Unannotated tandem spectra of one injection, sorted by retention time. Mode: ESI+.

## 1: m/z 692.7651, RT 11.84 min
m/e;Rel. Int.
244.2626;2
272.2946;1
282.3159;4
286.3101;1
300.3258;1
301.1410;7
302.1455;4
310.3464;1
312.3650;1
328.3574;2
413.2664;14
414.2696;22
562.6303;1
577.5190;16
604.6769;1
675.4899;1
692.7648;100

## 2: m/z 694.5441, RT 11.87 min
m/e;Rel. Int.
414.2679;3
415.2755;4
579.5332;100
677.5104;2

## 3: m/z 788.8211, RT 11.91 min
m/e;Rel. Int.
184.0727;18
520.5433;3
548.5787;1
603.5305;16
786.0870;1
788.8248;100

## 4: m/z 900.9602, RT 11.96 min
m/e;Rel. Int.
601.5226;6
603.5284;2
842.9051;100
900.9608;74

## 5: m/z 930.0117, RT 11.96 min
m/e;Rel. Int.
842.9027;71
869.9156;2
870.9215;3
871.7087;3
871.9440;38
930.0023;100

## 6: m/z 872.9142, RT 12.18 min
m/e;Rel. Int.
184.0727;13
687.6297;15
826.9114;100
854.9071;5

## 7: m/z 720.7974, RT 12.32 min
m/e;Rel. Int.
272.2950;12
300.3266;11
310.3478;1
314.3460;1
338.3778;1
340.3952;3
356.3884;3
579.5352;3
605.5502;12
720.7946;100

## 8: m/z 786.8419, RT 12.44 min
m/e;Rel. Int.
184.0729;13
508.5897;2
606.6190;2
769.8161;100
786.8502;43

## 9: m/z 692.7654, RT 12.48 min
m/e;Rel. Int.
282.3163;7
301.1410;5
302.1443;4
328.3570;1
356.3876;1
370.4027;1
413.2671;11
414.2698;17
454.4957;1
520.5811;6
522.5921;2
538.5921;2
577.5198;11
692.7703;100

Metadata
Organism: Mus musculus
Sample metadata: strain: C57BL/6; time: 24 weeks of age; treatment: control diet; material: dorsal root ganglia
Dataset: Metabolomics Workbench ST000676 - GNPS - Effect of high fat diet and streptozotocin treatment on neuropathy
